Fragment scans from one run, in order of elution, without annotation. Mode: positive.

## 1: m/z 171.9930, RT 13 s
strong (>30%): 110.0715
medium (5-30%): 83.0611 93.0452
weak (<5%): 65.0943

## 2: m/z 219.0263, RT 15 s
strong (>30%): 82.9455
medium (5-30%): 90.9770 219.0264
weak (<5%): 74.9147

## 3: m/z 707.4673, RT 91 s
strong (>30%): 364.2202 366.2358
medium (5-30%): 251.1364 267.1676
weak (<5%): 86.0968 138.0524 140.0682 154.0838 164.0676 233.1255 364.1848 664.3648 677.1564 703.2887

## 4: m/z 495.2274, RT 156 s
strong (>30%): 232.1324 264.1014
medium (5-30%): 246.0909
weak (<5%): 63.0222 68.0885 91.9299 152.8433 230.0966

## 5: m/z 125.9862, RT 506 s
strong (>30%): 84.9602
medium (5-30%): 56.9657 59.0612 68.0501 102.9705 108.0445
weak (<5%): 70.0657 80.0499 81.0340 81.0449 82.0656 83.0135 83.0606 83.0860 84.0447 84.0812 85.0765 86.0841 98.0604 102.9564 109.0762 120.9807

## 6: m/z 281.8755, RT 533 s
strong (>30%): 197.8905 253.8803
medium (5-30%): 55.9351 179.8797 180.8878 195.8748 213.8853 215.9013 281.8743
weak (<5%): 72.9379 90.9773 177.8645 198.8981 208.8829 226.8931 227.8950 235.8707 241.8787 254.8862 258.8812 263.9023 264.8742

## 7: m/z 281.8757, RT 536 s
strong (>30%): 197.8909 253.8805
medium (5-30%): 55.9352 180.8880 195.8750 213.8860 215.9015 235.8703 281.8754
weak (<5%): 72.9378 84.9603 90.9772 179.8797 198.8990 208.8822 226.8934 227.8953 241.8806 254.8894 258.8833 263.9014 264.8723

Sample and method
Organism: Pseudomonas aeruginosa
Instrument: Q Exactive Focus
Study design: Training dataset for computational metabolomics workshops. Pseudomonas aeruginosa PA14 wild type is compared with an M1 mutant, alongside medium controls and pooled QC samples.
Preparation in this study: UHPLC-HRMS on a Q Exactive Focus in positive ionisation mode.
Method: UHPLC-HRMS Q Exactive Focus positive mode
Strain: PA14
Genotype: wild type
Data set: PA M1 PA14 dataset workshop material
Accession: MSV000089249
